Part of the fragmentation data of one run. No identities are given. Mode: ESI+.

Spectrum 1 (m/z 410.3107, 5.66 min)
199.1672	1.000
200.1715	0.122
393.2846	0.114
410.3131	0.037

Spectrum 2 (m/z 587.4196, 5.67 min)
89.0575	0.034
133.0838	0.052
199.1673	1.000
200.1709	0.110
569.3898	0.159
570.3934	0.044
587.4186	0.122

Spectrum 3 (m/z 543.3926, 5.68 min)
89.0579	0.035
133.0839	0.038
199.1671	1.000
200.1709	0.124
525.3622	0.166
526.3644	0.044
543.3928	0.079

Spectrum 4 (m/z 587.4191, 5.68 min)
89.0577	0.050
133.0833	0.050
177.1089	0.030
199.1673	1.000
200.1707	0.117
569.3890	0.230
570.3908	0.064
587.4189	0.197

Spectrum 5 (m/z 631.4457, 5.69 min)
89.0577	0.050
133.0833	0.063
199.1671	1.000
200.1707	0.123
613.4142	0.126
614.4193	0.038
631.4460	0.174

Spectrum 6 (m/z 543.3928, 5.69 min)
89.0579	0.034
133.0840	0.039
199.1673	1.000
200.1705	0.111
525.3624	0.150
526.3661	0.046
543.3948	0.082

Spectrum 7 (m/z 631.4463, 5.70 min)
89.0582	0.071
133.0834	0.052
199.1671	1.000
200.1705	0.162
613.4152	0.101
614.4184	0.040
631.4468	0.131

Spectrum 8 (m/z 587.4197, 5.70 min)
89.0579	0.051
133.0832	0.042
199.1672	1.000
200.1709	0.153
569.3896	0.173
570.3914	0.042
587.4180	0.110

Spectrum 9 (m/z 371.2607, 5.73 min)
121.0626	1.000
121.0995	0.056
122.0666	0.132
123.1118	0.037
135.0794	0.055
135.1162	0.044
147.0794	0.307
161.0936	0.192
161.1290	0.036
167.1044	0.032
173.0929	0.094
175.1190	0.039
175.1454	0.042
189.1279	0.035
201.1635	0.056
203.1398	0.030
215.1397	0.034
219.1741	0.105
237.1838	0.108
249.1856	0.063
263.1995	0.050
335.2337	0.145
336.2365	0.044
353.2457	0.183
354.2504	0.060
355.2517	0.035
371.2568	0.418

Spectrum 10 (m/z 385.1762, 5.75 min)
95.0841	0.096
173.0254	0.082
179.0425	0.076
189.1251	0.065
219.0287	0.069
309.1983	0.065
325.1793	0.062
383.2490	0.055
383.3275	0.069
385.1740	1.000

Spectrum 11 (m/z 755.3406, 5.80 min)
147.1198	0.107
167.0861	0.068
171.0663	0.083
192.1104	0.075
214.1696	0.094
253.1909	0.112
270.1399	0.065
275.1306	0.068
281.2632	0.078
308.1931	0.138
311.2324	0.078
313.2126	0.096
315.0980	0.073
322.8280	0.073
339.2525	0.094
393.2118	0.073
393.2543	0.062
445.1891	0.068
453.2577	0.086
455.2406	0.104
515.2661	0.281
575.2886	0.065
576.2839	0.068
624.2410	0.065
635.3019	0.120
636.3084	0.065
663.4261	0.070
682.1134	0.070
693.3524	0.068
695.3214	0.309
731.3350	0.088
733.3307	0.078
735.6060	0.114
752.4909	0.088
753.3653	0.618
755.3437	1.000

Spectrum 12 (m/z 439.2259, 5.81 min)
103.0452	0.057
108.0868	0.043
121.1063	0.032
135.1144	0.058
140.9927	0.039
141.1233	0.029
149.1367	0.029
177.0345	0.030
177.1618	0.040
188.1483	0.037
195.1744	0.021
217.2016	0.029
227.9071	0.020
243.1189	0.026
244.1727	0.032
257.1426	0.025
259.1684	0.045
260.1594	0.033
269.0500	0.054
297.1946	0.021
317.2053	0.033
319.1852	0.113
320.1955	0.021
325.1418	0.020
339.1329	0.030
340.1454	0.040
371.1685	0.053
379.2037	0.170
380.2050	0.052
383.1702	0.029
433.1948	0.025
434.1920	0.032
435.2274	0.024
437.1900	0.043
437.2443	0.124
439.2290	1.000

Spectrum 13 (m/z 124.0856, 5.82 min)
83.9344	0.069
124.0842	1.000

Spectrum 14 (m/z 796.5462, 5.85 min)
126.0372	0.044
170.0908	0.041
231.1088	0.049
250.8773	0.060
313.0929	0.039
336.1164	0.039
339.1523	0.069
352.2566	0.039
356.9770	0.057
365.9801	0.041
371.1571	0.106
372.2542	0.049
375.9199	0.041
411.0846	0.044
438.2406	0.064
447.1177	0.041
481.3593	0.044
509.2298	0.058
536.7484	0.042
557.2806	0.048
673.4329	0.072
692.4094	0.042
715.3697	0.041
731.3192	0.044
736.4235	0.041
750.3509	0.041
776.0571	0.048
785.9667	0.067
788.3855	0.048
792.6118	0.058
793.4255	0.062
793.4880	0.124
793.5916	0.057
793.6387	0.048
794.4281	0.044
796.5483	1.000

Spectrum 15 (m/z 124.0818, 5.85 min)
123.0877	0.037
123.1230	0.046
124.0373	0.121
124.0844	1.000

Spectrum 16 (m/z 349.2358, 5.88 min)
95.0148	0.039
95.0735	0.046
105.0704	0.054
151.1460	0.129
162.1021	0.046
172.0143	0.091
185.1152	0.050
191.1772	0.031
211.1683	0.064
221.1103	0.050
226.1191	0.054
234.2293	0.056
238.1366	0.033
245.9406	0.037
247.2077	0.035
271.1859	0.189
272.1887	0.083
296.1087	0.041
309.1573	0.070
336.6902	0.054
349.2336	1.000

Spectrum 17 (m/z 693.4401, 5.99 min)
89.0552	0.083
145.1003	0.095
175.1469	0.039
177.1107	0.058
199.1444	0.039
213.1833	0.063
243.1288	0.042
243.1770	0.039
255.2139	0.060
297.1663	0.055
305.1992	0.040
311.2436	0.037
330.1326	0.039
348.1750	0.044
371.1664	0.037
391.1945	0.049
404.7224	0.050
435.2730	0.044
446.7722	0.040
488.0354	0.053
499.0222	0.045
555.3146	0.058
564.0251	0.047
573.2960	0.040
575.3203	0.058
577.2932	0.057
629.3320	0.055
633.3257	0.050
635.3351	0.087
671.3442	0.039
674.3768	0.047
689.4462	0.053
690.2532	0.057
690.4492	0.301
691.4675	0.194
693.4352	1.000

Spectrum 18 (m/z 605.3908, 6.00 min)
89.0523	0.027
95.0835	0.052
145.0942	0.024
149.1350	0.024
155.0909	0.022
159.0783	0.021
171.1355	0.021
185.1307	0.027
201.1563	0.021
213.1752	0.032
215.1880	0.025
221.1363	0.024
229.1937	0.128
230.1875	0.021
233.0621	0.022
241.1751	0.025
259.1623	0.026
265.1398	0.030
291.0673	0.023
312.2347	0.022
349.2367	0.036
353.2227	0.023
376.8542	0.021
451.1435	0.024
469.2834	0.077
488.2690	0.024
527.3121	0.042
529.2734	0.044
529.3060	0.091
530.2603	0.024
583.1276	0.023
602.3970	0.111
603.0533	0.027
603.2518	0.028
603.4088	0.297
605.3899	1.000

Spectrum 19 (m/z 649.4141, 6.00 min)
86.0956	0.060
107.0844	0.040
109.0946	0.049
145.0264	0.042
161.0260	0.055
171.1414	0.065
177.1020	0.049
187.0958	0.058
188.1007	0.055
221.1290	0.040
221.1556	0.039
229.0528	0.042
273.8720	0.039
284.7851	0.040
309.1897	0.048
320.1760	0.067
321.1838	0.040
334.2043	0.056
343.1801	0.053
365.0314	0.053
376.9459	0.048
404.2422	0.042
435.1954	0.086
456.7940	0.062
457.2565	0.044
463.2462	0.051
466.2998	0.044
469.2620	0.053
471.3632	0.040
472.2263	0.049
568.2180	0.042
645.4228	0.042
646.4207	0.238
647.0560	0.044
647.4379	0.151
649.4138	1.000

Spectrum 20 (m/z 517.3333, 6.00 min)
81.0686	0.022
89.0600	0.023
119.0878	0.022
121.1010	0.036
135.1156	0.042
174.0653	0.019
199.1064	0.027
215.1889	0.022
215.9980	0.027
234.0599	0.020
242.9303	0.025
247.2099	0.023
260.2346	0.022
260.9809	0.036
276.2031	0.025
284.9807	0.021
291.2017	0.023
305.1527	0.022
307.1136	0.021
331.8647	0.028
336.0466	0.020
341.2812	0.024
379.2298	0.030
411.1257	0.021
432.1754	0.031
443.2576	0.021
449.1674	0.028
467.2248	0.024
468.3027	0.054
472.1976	0.030
474.1857	0.043
495.0292	0.041
514.3082	0.042
514.3402	0.042
515.3592	0.061
517.3343	1.000

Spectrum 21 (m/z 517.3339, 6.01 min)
82.9418	0.035
95.0839	0.030
117.0867	0.038
127.0722	0.038
168.1056	0.072
171.1351	0.035
199.0286	0.028
203.1808	0.047
222.1500	0.045
237.8314	0.028
239.0762	0.034
275.1929	0.034
275.2367	0.034
287.1544	0.031
288.1378	0.045
324.0486	0.030
326.1944	0.035
357.2298	0.030
371.1620	0.035
429.1460	0.031
431.2134	0.045
440.3199	0.038
442.2875	0.030
455.1335	0.060
459.4553	0.034
471.2651	0.030
473.1702	0.033
475.3434	0.031
481.3177	0.031
499.5004	0.054
509.6595	0.033
510.2153	0.030
514.2966	0.073
514.5376	0.041
515.3325	0.081
517.3340	1.000

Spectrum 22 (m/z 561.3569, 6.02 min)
85.1004	0.074
99.0785	0.048
102.0631	0.074
138.0329	0.069
153.0301	0.050
171.1371	0.045
174.0399	0.061
175.1454	0.054
177.1034	0.050
184.0682	0.071
193.1138	0.039
203.1801	0.054
223.1644	0.048
231.1769	0.052
243.1474	0.093
254.1389	0.045
265.1635	0.056
284.1463	0.048
301.8375	0.067
304.1669	0.056
385.1759	0.084
426.2978	0.041
439.2710	0.065
451.2021	0.041
470.8770	0.063
473.2649	0.050
476.0847	0.052
512.8154	0.056
513.1733	0.052
515.8275	0.048
527.3683	0.041
539.2405	0.041
557.3198	0.043
558.3274	0.078
559.3724	0.151
561.3635	1.000

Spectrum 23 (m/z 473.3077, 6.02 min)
104.0435	0.078
120.9663	0.056
143.1186	0.089
149.1337	0.059
155.1052	0.111
193.1215	0.095
204.9378	0.120
217.1667	0.084
227.1832	0.045
230.9734	0.059
287.1061	0.106
287.1614	0.081
289.1601	0.056
331.1896	0.045
334.0607	0.061
346.2744	0.053
357.1964	0.059
374.9443	0.064
375.2520	0.075
385.1787	0.056
387.2469	0.056
409.1217	0.053
414.2832	0.106
415.3124	0.111
434.2557	0.050
436.1668	0.075
451.2010	0.059
457.3690	0.070
458.3476	0.056
459.2915	0.092
462.2364	0.056
464.7451	0.078
470.3019	0.050
471.2986	0.050
471.3314	0.092
473.3069	1.000

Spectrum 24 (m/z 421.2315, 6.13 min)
80.9450	0.082
105.0320	0.072
134.0783	0.092
144.0672	0.154
146.9747	0.092
184.0026	0.075
197.1298	0.061
205.0191	0.116
211.0354	0.058
216.9150	0.058
221.0580	0.068
224.1460	0.065
240.9897	0.092
266.2168	0.082
289.1274	0.116
321.0833	0.058
321.1430	0.133
351.8652	0.068
357.1901	0.055
377.2619	0.061
401.2217	0.126
403.3011	0.099
415.6893	0.075
419.1578	0.055
419.2003	0.099
419.2755	0.925
421.2277	1.000

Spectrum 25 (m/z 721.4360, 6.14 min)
87.0408	0.129
89.0573	0.275
127.1450	0.092
133.0853	0.125
166.0855	0.166
168.1002	0.115
175.1197	0.081
176.1243	0.095
177.1100	0.190
194.1631	0.088
203.1789	0.115
232.1236	0.085
243.1605	0.136
253.1975	0.105
254.1418	0.146
265.1572	0.081
271.1788	0.098
284.1389	0.102
335.2596	0.173
351.1964	0.108
364.2023	0.085
376.2081	0.088
377.7495	0.139
380.1643	0.092
385.1812	0.237
551.2872	0.095
650.3723	0.112
674.0570	0.125
683.4448	0.088
702.4835	0.081
703.3981	0.092
715.0420	0.088
718.4821	0.119
719.3671	0.092
721.4375	1.000

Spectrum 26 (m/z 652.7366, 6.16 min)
80.0546	0.249
87.0417	0.276
89.0579	0.508
133.0831	0.718
144.0733	0.193
146.0924	0.176
166.0882	0.269
175.0952	0.143
177.1092	0.269
188.1011	0.372
190.1193	0.153
199.1632	0.246
221.1324	0.575
227.1963	0.140
247.2014	0.169
249.1343	0.133
265.1641	0.252
267.1579	0.193
267.1838	0.193
291.2287	0.269
309.1849	0.140
408.2215	0.173
451.2244	0.140
481.2618	0.226
639.3467	0.193
645.0621	0.243
647.4036	0.193
650.7448	0.179
651.0878	0.252
652.7393	1.000

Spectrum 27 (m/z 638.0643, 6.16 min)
80.0532	0.153
85.1009	0.224
89.0574	0.672
133.0833	0.947
147.0810	0.192
166.0870	0.196
175.0965	0.363
177.1088	0.470
177.1304	0.206
209.1146	0.167
210.1195	0.263
221.1361	0.149
226.1120	0.153
247.2036	0.334
254.1483	0.153
291.2282	0.185
295.1730	0.221
311.2037	0.231
316.8534	0.149
630.4031	0.221
630.7208	0.263
632.0444	0.281
632.7457	0.199
635.3632	0.299
635.4027	0.334
636.0708	0.292
638.0624	1.000

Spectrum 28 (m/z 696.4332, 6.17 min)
87.0433	0.287
89.0581	0.426
113.0562	0.287
131.0831	0.342
133.0827	0.822
163.1088	0.262
166.0887	0.287
177.1116	0.683
179.1411	0.208
199.1467	0.248
218.1196	0.267
221.1396	0.213
231.0469	0.243
247.1985	0.342
255.2044	0.371
265.1547	0.238
309.1971	0.238
311.2104	0.282
344.2281	0.356
407.1937	0.371
451.2259	0.248
451.2509	0.228
463.2612	0.238
515.2981	0.267
517.2724	0.233
529.3105	0.267
557.3442	0.257
577.3008	0.302
635.3245	0.228
637.3250	0.906
674.0785	0.213
689.7593	0.238
690.7532	0.416
691.0797	0.292
694.7762	0.545
696.4244	1.000

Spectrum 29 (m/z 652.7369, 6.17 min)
87.0410	0.207
89.0576	0.429
127.1385	0.132
133.0838	0.611
134.0883	0.145
155.0963	0.209
166.0861	0.224
177.1087	0.629
188.1022	0.233
221.1124	0.132
221.1386	0.354
227.2040	0.145
247.2031	0.134
256.1638	0.165
279.8219	0.152
287.1700	0.130
289.1878	0.130
289.6907	0.123
291.2311	0.402
292.2302	0.193
311.1985	0.235
335.2702	0.178
345.2228	0.121
361.8856	0.132
407.2015	0.218
495.2548	0.233
645.0829	0.143
646.7295	0.229
647.3958	0.262
647.7333	0.125
650.0911	0.130
650.7445	0.204
651.0864	0.424
652.7318	1.000

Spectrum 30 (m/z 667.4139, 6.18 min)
87.0425	0.127
89.0580	1.000
117.0878	0.160
121.0663	0.157
133.0835	0.799
159.1010	0.109
166.0869	0.256
177.1083	0.338
188.0996	0.137
199.0905	0.107
200.1025	0.145
221.1461	0.167
227.1943	0.137
247.2046	0.104
307.2658	0.109
309.2227	0.129
333.2129	0.150
347.2085	0.135
407.2094	0.137
443.2913	0.117
451.2242	0.160
567.3054	0.122
659.7587	0.198
660.4092	0.137
662.0612	0.142
664.4418	0.112
665.4181	0.345
665.7578	0.312
665.9063	0.127

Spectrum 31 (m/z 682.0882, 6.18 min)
80.0534	0.158
87.0408	0.174
89.0573	0.957
102.0661	0.211
133.0842	0.833
135.1052	0.121
147.0773	0.388
166.0879	0.531
167.0925	0.149
177.1096	0.283
210.1109	0.180
221.1357	0.230
227.2018	0.168
291.2293	0.360
297.1660	0.127
304.8922	0.130
338.8625	0.118
361.7331	0.161
388.2401	0.118
451.2299	0.245
463.2457	0.121
485.2641	0.115
639.3595	0.130
640.0626	0.121
674.4299	0.199
674.7553	0.211
676.0740	0.373
676.4156	0.115
677.4429	0.124
678.4266	0.174
679.4231	0.168
679.4778	0.149
680.0986	0.248
680.4366	0.646
682.0891	1.000

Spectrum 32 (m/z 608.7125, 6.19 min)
85.0973	0.206
87.0426	0.230
89.0578	0.916
102.0674	0.178
121.0639	0.302
127.1456	0.227
131.0677	0.172
133.0833	0.916
165.0930	0.163
166.0888	0.608
177.1091	1.000
188.1030	0.275
210.1127	0.191
221.1379	0.588
232.1293	0.322
247.2030	0.247
254.1408	0.363
265.1454	0.253
291.2286	0.436
323.8459	0.223
331.1722	0.182
333.2157	0.300
355.2295	0.178
362.2115	0.170
407.2028	0.371
451.2209	0.180
495.2569	0.238
601.0618	0.174
601.3889	0.399
601.7114	0.183
602.7025	0.183
603.0227	0.230
603.3683	0.296
606.7125	0.389
607.0573	0.506
608.7057	0.581

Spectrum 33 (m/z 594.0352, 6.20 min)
85.0995	0.293
87.0423	0.292
89.0579	0.791
121.0610	0.219
124.0776	0.241
127.1463	0.296
133.0837	0.772
144.0763	0.178
146.0922	0.262
165.0885	0.209
166.0877	0.291
177.1089	0.667
188.1028	0.274
199.1208	0.172
210.1145	0.357
221.1373	0.468
227.2017	0.337
232.1309	0.246
247.2019	0.197
254.1404	0.265
265.1595	0.191
276.1507	0.198
287.1642	0.198
291.2313	0.284
311.1982	0.306
333.2129	0.259
335.2542	0.167
355.2287	0.220
407.1938	0.188
495.2498	0.187
586.3644	0.258
587.0443	0.204
588.0248	0.249
588.3587	0.315
592.0473	0.232
594.0336	1.000

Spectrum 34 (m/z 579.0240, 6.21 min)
85.0980	0.205
87.0437	0.192
89.0576	0.956
121.0614	0.272
127.1435	0.205
133.0832	1.000
155.0971	0.214
165.0888	0.200
166.0876	0.231
177.1095	0.652
188.0995	0.399
204.1117	0.161
210.1134	0.377
221.1363	0.238
227.1973	0.473
247.2029	0.202
254.1406	0.408
276.1534	0.196
291.2255	0.213
333.2182	0.209
355.2301	0.189
407.2001	0.264
451.2307	0.375
531.6321	0.170
573.3588	0.262
573.6870	0.283
579.0204	0.867

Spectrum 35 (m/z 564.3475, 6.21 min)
85.0997	0.364
89.0576	1.000
117.0884	0.094
121.0641	0.158
124.0774	0.154
131.0671	0.092
133.0837	0.552
144.0750	0.173
146.0911	0.096
155.0974	0.097
165.0897	0.121
166.0856	0.181
177.1101	0.465
188.1001	0.167
199.1271	0.103
210.1176	0.143
221.1369	0.121
227.1991	0.435
247.2045	0.094
265.1607	0.123
267.1680	0.149
291.2346	0.138
317.8643	0.133
323.8466	0.087
407.2035	0.102
451.2287	0.117
557.0239	0.114
557.3502	0.121
559.0069	0.092
562.3384	0.099
564.3469	0.516

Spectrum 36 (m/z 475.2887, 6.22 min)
89.0584	0.103
133.0849	0.091
144.0760	0.021
166.0877	0.035
177.1094	0.060
183.1735	0.046
227.1987	0.692
228.2016	0.091
472.2748	0.025
475.2873	1.000

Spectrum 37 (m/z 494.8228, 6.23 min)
89.0575	0.090
133.0824	0.121
166.0866	0.062
177.1094	0.069
183.1705	0.032
227.1989	1.000
228.2016	0.148
486.3080	0.046
486.8110	0.044
494.8177	0.032

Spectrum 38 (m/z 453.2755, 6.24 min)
89.0580	0.115
133.0844	0.151
177.1109	0.062
183.1719	0.035
221.1354	0.024
227.1984	0.732
228.2013	0.110
450.7676	0.022
453.2748	1.000

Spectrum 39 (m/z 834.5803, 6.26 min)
89.0578	0.061
133.0836	0.077
227.1985	1.000
228.2021	0.145
817.5562	0.033
834.5804	0.501

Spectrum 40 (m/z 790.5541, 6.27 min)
89.0584	0.065
133.0843	0.071
177.1096	0.035
227.1986	1.000
228.2021	0.149
773.5269	0.042
790.5527	0.516

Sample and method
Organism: Homo sapiens
Mass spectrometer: maXis impact HD
Study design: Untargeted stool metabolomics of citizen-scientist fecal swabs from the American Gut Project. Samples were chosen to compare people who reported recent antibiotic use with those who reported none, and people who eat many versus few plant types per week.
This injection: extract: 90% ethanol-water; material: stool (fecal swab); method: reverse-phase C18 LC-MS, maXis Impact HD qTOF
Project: American Gut Phase 1 - Metabolomics
Keywords: human, stool, fecal, metabolome
